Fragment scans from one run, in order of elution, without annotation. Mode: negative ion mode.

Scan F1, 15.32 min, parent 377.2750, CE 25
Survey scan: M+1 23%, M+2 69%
104.9529 100
112.9852 23
240.9297 16
332.0519 15

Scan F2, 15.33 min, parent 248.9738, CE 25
112.9849 100
180.9099 4
180.9728 2
248.9740 75

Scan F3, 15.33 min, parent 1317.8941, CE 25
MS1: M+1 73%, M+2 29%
78.9583 25
152.9956 40
199.1717 6
227.2021 22
253.2180 100
281.2472 6
363.1945 9
389.2109 33
407.2233 8
603.5845 4
617.4238 12
643.4393 12
1063.0308 6
1317.8805 15

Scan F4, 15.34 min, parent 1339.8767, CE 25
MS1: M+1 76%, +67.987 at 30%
78.9585 13
152.9965 16
167.9329 15
197.1992 14
227.2018 21
253.2181 100
348.8308 14
396.0391 15
748.3058 14
775.3882 15
801.4116 24
811.6505 15
1339.8585 48

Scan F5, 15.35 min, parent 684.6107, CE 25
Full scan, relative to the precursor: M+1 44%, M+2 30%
276.9081 87
502.3239 75
586.1315 74
620.5244 100

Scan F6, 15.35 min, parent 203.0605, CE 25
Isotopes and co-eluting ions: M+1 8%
99.9247 1
114.9380 9
115.9200 2
118.9658 8
122.9258 1
156.9989 6
158.8936 2
158.9981 4
160.8926 5
161.0129 100
201.0445 2
203.0605 26

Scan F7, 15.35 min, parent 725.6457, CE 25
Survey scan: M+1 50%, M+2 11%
153.8439 87
230.8894 98
309.1359 94
400.4577 100

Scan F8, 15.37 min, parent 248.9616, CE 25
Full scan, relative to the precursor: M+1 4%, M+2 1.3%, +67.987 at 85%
112.9849 100
180.9102 3
180.9731 2

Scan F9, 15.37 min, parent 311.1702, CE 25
146.9609 8
148.9567 1
174.9559 100
175.9599 1
223.0403 1
241.0499 1
242.9441 4
267.0305 1
311.1693 20

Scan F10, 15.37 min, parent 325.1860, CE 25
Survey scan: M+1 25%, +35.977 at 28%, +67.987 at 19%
102.9563 2
104.9529 5
126.9045 3
144.9031 3
146.9608 4
174.9558 3
189.0084 27
301.8918 4
306.3242 3
325.1852 100

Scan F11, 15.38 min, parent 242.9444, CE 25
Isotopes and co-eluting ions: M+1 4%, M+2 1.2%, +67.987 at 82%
146.9608 26
148.9566 1
174.9559 100
189.0080 1

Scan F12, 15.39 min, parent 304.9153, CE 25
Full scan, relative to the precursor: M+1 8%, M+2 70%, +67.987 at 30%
146.9607 16
174.9560 100
276.9218 1
304.9163 4

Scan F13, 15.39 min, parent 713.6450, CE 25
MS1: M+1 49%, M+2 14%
129.0513 90
148.0148 96
206.0047 85
311.0298 92
505.9578 100

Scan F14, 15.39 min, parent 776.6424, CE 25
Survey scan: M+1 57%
77.9782 6
112.9849 100
126.9046 16
253.2179 45
255.2343 17
716.5386 19
761.8284 9

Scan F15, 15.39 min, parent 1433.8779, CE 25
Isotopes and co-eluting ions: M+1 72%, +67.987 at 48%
84.9012 8
89.8604 8
152.9958 13
170.0777 8
195.1985 7
214.8790 8
253.1918 12
253.2185 100
389.2137 16
801.4178 21
1365.8937 40

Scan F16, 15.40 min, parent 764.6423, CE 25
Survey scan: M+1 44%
112.9850 100
208.1841 5
255.2334 9
460.9387 7
540.3911 8

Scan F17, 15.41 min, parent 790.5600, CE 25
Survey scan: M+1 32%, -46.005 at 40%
76.8739 7
126.9043 100
179.1520 7
189.0237 7
255.2348 23
281.2506 29
303.2337 11
364.7526 7
721.5682 8
730.5719 16

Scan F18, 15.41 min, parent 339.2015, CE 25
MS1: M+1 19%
134.9763 6
145.9191 4
153.9828 3
158.9270 3
159.9474 3
202.9652 7
203.9365 4
219.2174 3
301.8979 6
325.6523 4
339.2007 100

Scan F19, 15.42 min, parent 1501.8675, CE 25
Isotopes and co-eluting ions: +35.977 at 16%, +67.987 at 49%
105.0236 19
201.8326 18
217.8383 24
253.2181 100
652.3585 22
801.4042 40
1365.8790 52

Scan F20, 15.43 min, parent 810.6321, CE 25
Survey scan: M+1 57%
100.9328 19
115.9200 100
150.1162 9
158.9753 88
281.2502 17
492.9128 10
523.7444 8

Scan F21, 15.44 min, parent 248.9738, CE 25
112.9849 100
180.9101 3
180.9735 3
248.9739 84

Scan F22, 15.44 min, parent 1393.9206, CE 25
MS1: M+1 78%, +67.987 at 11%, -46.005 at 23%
78.9583 20
151.0830 5
152.9954 39
177.0460 5
253.2184 100
254.2215 9
279.2342 14
338.0249 7
389.2131 25
469.7674 6
693.4554 8
1393.9075 17

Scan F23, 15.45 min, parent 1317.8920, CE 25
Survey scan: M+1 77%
78.9584 28
152.9958 32
214.0100 19
214.0315 11
227.2030 23
253.2177 100
290.2981 10
301.9468 9
363.2003 10
389.2133 31
407.2228 12
617.4272 19
643.4467 17
1317.8936 12

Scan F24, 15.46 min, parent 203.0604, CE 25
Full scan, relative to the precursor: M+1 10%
114.9381 9
115.9200 1
118.9656 9
146.9596 2
156.9991 6
158.9978 4
160.8928 5
161.0130 100
175.0656 3
201.0453 3
203.0601 23

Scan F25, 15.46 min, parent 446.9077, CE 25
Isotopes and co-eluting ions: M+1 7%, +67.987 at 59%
164.9380 3
174.9558 100
216.8074 4
242.9442 38

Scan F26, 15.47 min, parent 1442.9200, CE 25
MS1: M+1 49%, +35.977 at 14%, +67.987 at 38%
152.9966 32
253.2182 100
279.2346 34
524.6983 35
1442.9159 43

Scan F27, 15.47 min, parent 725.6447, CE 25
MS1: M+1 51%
132.8904 74
142.8448 75
217.1511 100
413.1711 85

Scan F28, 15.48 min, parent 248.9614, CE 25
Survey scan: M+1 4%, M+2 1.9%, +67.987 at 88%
112.9849 100
180.9103 4
180.9730 2

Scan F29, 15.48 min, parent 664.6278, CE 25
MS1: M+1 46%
90.9509 74
155.1153 69
322.6794 100

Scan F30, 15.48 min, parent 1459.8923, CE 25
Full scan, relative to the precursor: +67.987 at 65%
134.9609 8
140.9406 9
152.9951 15
195.1615 9
253.2178 100
279.2346 27
389.2097 17
456.0972 9
554.9479 11
827.4283 13
1391.9041 66

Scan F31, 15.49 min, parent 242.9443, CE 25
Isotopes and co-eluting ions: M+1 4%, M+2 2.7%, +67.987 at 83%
146.9608 26
148.9564 2
174.9560 100
189.0082 1

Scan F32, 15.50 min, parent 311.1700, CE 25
146.9608 8
174.9559 100
223.0398 2
241.0500 1
242.9437 3
267.0288 2
311.1694 24

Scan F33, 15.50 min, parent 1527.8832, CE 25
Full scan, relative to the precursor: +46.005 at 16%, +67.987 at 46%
134.2599 22
215.7810 23
215.8018 34
225.5952 23
253.2178 100
279.2328 41
333.9826 22
394.7888 21
598.7068 25
641.5901 22
690.0190 26
827.4454 27
1378.9938 20
1391.8942 50

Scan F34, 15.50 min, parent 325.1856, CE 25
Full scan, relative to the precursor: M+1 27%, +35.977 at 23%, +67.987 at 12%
104.9532 2
112.9844 3
125.1097 2
144.9038 3
146.9607 3
189.0081 22
266.2194 2
279.8571 2
317.1357 3
325.1852 100

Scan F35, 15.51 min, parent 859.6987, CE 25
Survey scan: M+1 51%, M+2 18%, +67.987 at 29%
78.9582 6
168.0426 18
301.9035 5
476.1306 5
799.6728 100

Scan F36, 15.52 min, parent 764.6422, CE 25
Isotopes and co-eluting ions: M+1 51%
84.0763 17
112.9849 100
184.9765 18
255.2335 43
336.0757 18
402.0571 22
477.4626 22
761.6877 19

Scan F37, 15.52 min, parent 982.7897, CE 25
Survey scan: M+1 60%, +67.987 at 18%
112.9850 9
168.9660 8
235.2311 7
253.2183 10
255.2341 17
262.8033 7
281.2495 100
283.2661 21
301.9012 15
502.2029 7
982.7947 38

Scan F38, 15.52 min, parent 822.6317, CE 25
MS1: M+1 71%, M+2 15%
100.9326 14
115.9200 100
158.9755 70
205.8570 10
215.2008 20
282.0460 10

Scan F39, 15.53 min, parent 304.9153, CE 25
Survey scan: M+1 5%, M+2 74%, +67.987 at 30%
146.9607 15
174.9558 100
199.1939 1
232.1781 1
248.9258 2
301.9044 1
304.9161 3

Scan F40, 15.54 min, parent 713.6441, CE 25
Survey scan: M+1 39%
125.5526 92
159.6543 82
165.6978 82
221.7183 100
338.5418 80
386.3558 79

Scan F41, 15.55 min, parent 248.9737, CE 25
112.9849 100
180.9102 3
180.9732 2
248.9739 91

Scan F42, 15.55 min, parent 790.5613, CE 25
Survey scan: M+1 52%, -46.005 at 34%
81.9829 5
126.9044 100
255.2340 21
281.2505 19
730.5775 18

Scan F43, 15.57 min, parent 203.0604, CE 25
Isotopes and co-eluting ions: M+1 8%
99.9252 2
114.9382 9
115.9204 3
116.9277 2
118.9655 8
129.0033 1
156.9987 7
158.9280 2
158.9973 4
160.8922 5
161.0129 100
175.0651 2
201.0460 2
203.0603 25

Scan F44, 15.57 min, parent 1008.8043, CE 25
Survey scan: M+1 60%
112.9852 31
281.2498 100
283.2657 22
293.8040 9
301.9033 17
379.1140 9
940.7822 10
1008.8033 31

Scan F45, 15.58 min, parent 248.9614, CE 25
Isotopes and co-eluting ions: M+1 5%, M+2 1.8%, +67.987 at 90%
112.9849 100
180.9100 3
180.9732 2

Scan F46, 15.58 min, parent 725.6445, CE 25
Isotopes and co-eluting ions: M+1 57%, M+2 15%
93.2069 89
93.6563 97
94.4925 86
140.1458 99
157.2797 93
165.5667 92
176.4939 89
371.5067 100
406.3627 83
408.5260 94

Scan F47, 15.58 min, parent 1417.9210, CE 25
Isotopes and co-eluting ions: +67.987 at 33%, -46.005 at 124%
78.9576 9
152.9959 27
253.2181 100
254.9453 6
279.2338 83
389.2107 19
415.2271 17
801.4147 11
827.4323 28
853.4457 10
1150.3999 5
1168.3588 5
1398.0154 5
1417.9202 48

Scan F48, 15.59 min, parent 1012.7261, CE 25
78.9580 10
112.9849 100
168.0430 26
281.2486 42
282.2520 16
669.5375 25
670.5374 44
952.7968 73
999.7580 8

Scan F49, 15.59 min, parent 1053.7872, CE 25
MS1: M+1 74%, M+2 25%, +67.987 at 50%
112.9849 100
283.7301 5
318.9987 5
348.7714 7
382.8022 5
639.8939 5
951.2686 5
1033.8960 5

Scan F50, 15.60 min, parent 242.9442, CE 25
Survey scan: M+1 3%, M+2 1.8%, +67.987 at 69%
146.9608 26
148.9567 2
174.9559 100
189.0085 2

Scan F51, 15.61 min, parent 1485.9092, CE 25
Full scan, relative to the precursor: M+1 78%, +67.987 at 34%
152.9959 33
253.2185 100
279.2333 99
282.2518 20
301.9049 30
389.2104 27
415.2254 22
827.4224 25
887.7767 17
1316.6173 18
1417.9078 59

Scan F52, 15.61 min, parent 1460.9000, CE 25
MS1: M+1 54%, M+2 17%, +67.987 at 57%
122.9668 44
228.8847 51
253.2188 100
254.2232 59
279.2346 56
562.4765 56
1213.0327 59
1392.9071 89

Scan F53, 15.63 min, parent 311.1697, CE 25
146.9607 9
174.9559 100
215.7940 1
223.0411 2
241.0508 1
242.9445 3
267.0305 2
311.1693 25

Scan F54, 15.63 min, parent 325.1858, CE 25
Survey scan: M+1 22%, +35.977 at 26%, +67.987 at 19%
104.9532 4
126.9045 3
127.0007 2
144.9028 3
146.9608 3
152.8254 2
189.0081 20
247.9485 2
279.8192 2
279.8554 4
325.1851 100

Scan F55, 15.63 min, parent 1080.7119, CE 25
112.9849 100
180.9745 3
301.9012 9
352.9419 3
516.3344 3
960.0950 4
990.9175 3

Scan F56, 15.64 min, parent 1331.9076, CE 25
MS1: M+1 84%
78.9581 24
152.9957 51
227.2018 13
251.1085 13
253.2180 100
267.2333 19
281.2496 15
389.2115 32
407.2198 14
660.3049 12
684.3805 13
749.2443 14
938.6776 12
1009.1420 18

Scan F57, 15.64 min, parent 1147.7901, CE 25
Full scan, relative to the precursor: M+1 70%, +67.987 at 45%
112.9848 100
180.9727 9
187.8742 5
301.9039 11
949.1647 6

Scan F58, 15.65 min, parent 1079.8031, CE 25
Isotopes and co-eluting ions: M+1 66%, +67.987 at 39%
112.9849 100
199.0766 3
207.1742 3
510.6164 3

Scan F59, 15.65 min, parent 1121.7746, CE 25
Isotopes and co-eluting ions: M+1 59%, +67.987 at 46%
77.0239 7
81.6325 9
112.9847 100
160.5092 8
180.9735 13
219.4896 8
355.6298 9

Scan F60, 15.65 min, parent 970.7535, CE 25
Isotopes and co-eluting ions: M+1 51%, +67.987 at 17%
85.9241 11
112.9847 16
151.8399 11
281.2493 100
379.2304 14
397.8659 13
421.4057 40
493.9060 13
910.7285 35

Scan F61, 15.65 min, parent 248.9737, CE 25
112.9849 93
180.9133 2
180.9729 2
248.9740 100

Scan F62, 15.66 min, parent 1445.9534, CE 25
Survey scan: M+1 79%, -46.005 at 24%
78.9581 40
152.9953 66
253.2178 100
279.2336 71
281.2491 36
303.2358 9
389.2119 27
407.2210 8
415.2282 23
671.4759 11
695.4650 10
717.4557 10
739.1564 7
1445.9528 17

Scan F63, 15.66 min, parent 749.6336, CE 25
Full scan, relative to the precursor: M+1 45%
109.1351 47
215.1538 100
223.2682 43
334.4074 45
445.9681 48

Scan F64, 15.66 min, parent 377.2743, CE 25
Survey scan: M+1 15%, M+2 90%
81.8854 26
104.9533 100
147.1911 29
320.0602 29
353.7178 28

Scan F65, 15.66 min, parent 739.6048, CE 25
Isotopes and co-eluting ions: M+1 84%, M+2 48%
83.0156 41
99.7812 40
144.2258 41
215.6105 100

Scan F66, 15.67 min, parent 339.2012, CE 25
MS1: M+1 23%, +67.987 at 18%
82.0817 3
112.9852 4
134.9766 5
158.9285 5
203.9360 4
339.2008 100

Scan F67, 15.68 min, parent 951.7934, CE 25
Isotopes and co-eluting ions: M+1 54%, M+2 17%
78.9583 29
168.0429 64
217.8537 5
281.2497 82
283.2648 43
667.5229 44
669.5383 88
687.4031 5
687.5399 6
951.7934 100

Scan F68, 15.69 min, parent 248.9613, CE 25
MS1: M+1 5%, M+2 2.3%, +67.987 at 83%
112.9849 100
180.9127 3
180.9726 2

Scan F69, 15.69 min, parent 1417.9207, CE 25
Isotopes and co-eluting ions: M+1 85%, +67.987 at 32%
78.9582 12
152.9954 29
216.0938 9
253.2178 100
277.2197 7
279.2338 59
281.2511 9
305.2491 11
389.2119 13
415.2293 8
801.4114 10
827.4307 13
853.4481 9
1417.9249 48

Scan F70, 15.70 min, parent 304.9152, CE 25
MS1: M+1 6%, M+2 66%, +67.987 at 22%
126.9043 2
146.9608 13
174.9559 100
189.0086 1
304.9147 3

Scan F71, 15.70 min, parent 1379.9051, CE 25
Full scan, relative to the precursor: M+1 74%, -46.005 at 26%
128.9058 8
152.9962 19
253.2184 100
267.2343 24
389.2090 17
589.2996 8
705.2779 8
801.4095 18
815.4277 16
1379.9014 40

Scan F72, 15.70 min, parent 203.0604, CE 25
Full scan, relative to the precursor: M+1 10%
95.8981 1
96.9159 2
114.9382 11
115.9195 4
116.9278 2
118.9653 12
144.9221 2
156.9989 5
158.9973 4
160.8921 7
161.0129 100
201.0450 3
203.0603 28

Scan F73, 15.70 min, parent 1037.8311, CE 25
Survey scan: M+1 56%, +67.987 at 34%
78.9579 23
89.9996 15
168.0427 23
281.2498 38
282.7108 22
307.2654 20
322.3519 17
444.7997 19
695.5552 53
977.8118 100

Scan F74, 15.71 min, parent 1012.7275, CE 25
78.9582 13
112.9850 55
168.0428 32
281.2503 41
282.2523 17
283.2662 21
284.2685 8
301.8982 5
395.1108 4
667.5192 12
668.5271 20
669.5409 23
670.5410 36
952.7986 100

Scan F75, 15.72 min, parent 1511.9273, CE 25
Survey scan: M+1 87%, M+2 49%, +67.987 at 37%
105.0271 26
127.2224 28
152.7580 28
152.9957 55
214.0114 51
214.0315 43
253.2196 62
279.2346 100
298.2489 29
309.7499 28
352.6882 37
1443.9586 48

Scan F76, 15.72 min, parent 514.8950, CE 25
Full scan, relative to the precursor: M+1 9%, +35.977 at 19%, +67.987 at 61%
86.0337 9
90.9909 7
174.9558 100
242.9434 52

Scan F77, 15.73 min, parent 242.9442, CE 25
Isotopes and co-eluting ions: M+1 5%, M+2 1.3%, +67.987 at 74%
146.9608 25
148.9564 1
174.9559 100
189.0081 1

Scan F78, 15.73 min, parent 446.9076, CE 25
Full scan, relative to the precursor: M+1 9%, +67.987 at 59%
89.9164 4
129.0153 4
174.9557 100
242.9439 41
300.0322 4
301.9507 11

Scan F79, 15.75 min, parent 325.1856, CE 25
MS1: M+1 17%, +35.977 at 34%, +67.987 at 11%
104.9528 5
146.9603 3
189.0082 18
279.8574 3
286.2299 2
325.1850 100

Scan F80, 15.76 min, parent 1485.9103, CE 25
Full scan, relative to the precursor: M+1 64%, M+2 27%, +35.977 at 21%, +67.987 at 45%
197.0890 41
217.8412 60
253.2173 100
273.9272 44
291.2180 55
365.3279 48
1048.9651 49
1135.0695 48
1234.0825 54

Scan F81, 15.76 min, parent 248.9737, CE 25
112.9849 100
180.9105 3
180.9737 3
248.9740 97

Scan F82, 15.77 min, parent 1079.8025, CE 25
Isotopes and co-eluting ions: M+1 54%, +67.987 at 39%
112.9849 100
123.1562 6
179.0112 7
218.1321 7
246.7987 8
301.9029 14
891.3399 7

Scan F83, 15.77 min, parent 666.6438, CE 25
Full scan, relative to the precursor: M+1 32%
78.0486 37
88.5857 33
104.5607 30
127.2775 32
174.9558 34
265.6307 37
301.9499 100

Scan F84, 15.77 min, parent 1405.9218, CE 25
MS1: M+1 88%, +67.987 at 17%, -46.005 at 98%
147.1939 10
152.9956 26
163.2120 8
253.2182 100
264.7647 9
267.2340 44
279.2344 58
301.9526 20
389.2129 19
415.2264 17
815.4328 11
827.4351 11
925.4180 10
1405.9175 53

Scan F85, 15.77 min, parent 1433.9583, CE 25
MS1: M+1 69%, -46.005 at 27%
78.9583 20
152.9954 91
170.2065 19
200.1255 20
215.2142 46
253.2177 100
267.2334 53
279.2337 36
389.2108 31
1368.8193 25

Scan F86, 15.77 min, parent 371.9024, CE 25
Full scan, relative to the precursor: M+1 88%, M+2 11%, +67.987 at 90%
82.6174 26
128.2284 26
153.3823 25
165.5399 24
165.6798 31
210.2782 27
235.9271 100

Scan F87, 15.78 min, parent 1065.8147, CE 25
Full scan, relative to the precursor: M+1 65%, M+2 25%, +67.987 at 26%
217.8413 14
266.0508 10
281.2502 100
307.2649 38
309.2815 21
401.1379 9
621.3240 10
1065.8124 23

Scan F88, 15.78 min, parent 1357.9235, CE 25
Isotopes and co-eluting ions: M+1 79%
78.9581 29
152.9954 46
227.2026 4
241.2174 5
253.2182 100
267.2343 27
279.2332 10
389.2115 30
403.2261 6
407.2224 11
415.2246 5
643.4377 14
657.4534 12
1357.9106 9

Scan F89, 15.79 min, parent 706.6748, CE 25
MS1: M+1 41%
93.0208 55
128.0016 67
198.3805 55
215.6060 100

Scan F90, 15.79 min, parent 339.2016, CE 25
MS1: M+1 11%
138.8798 3
202.9648 4
266.2736 3
339.2011 100

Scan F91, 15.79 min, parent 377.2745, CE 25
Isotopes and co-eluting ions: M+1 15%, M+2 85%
79.9066 22
104.9530 100
112.9844 35
301.9045 71
342.9390 22
355.1067 20

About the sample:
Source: Homo sapiens
MS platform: ABI Sciex 6600 TripleTOF
Study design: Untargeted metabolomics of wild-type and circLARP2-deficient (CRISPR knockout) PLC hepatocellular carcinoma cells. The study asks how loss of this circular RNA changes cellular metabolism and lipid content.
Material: Cultured cells
Genotype: circLARP2 knockout
Strain: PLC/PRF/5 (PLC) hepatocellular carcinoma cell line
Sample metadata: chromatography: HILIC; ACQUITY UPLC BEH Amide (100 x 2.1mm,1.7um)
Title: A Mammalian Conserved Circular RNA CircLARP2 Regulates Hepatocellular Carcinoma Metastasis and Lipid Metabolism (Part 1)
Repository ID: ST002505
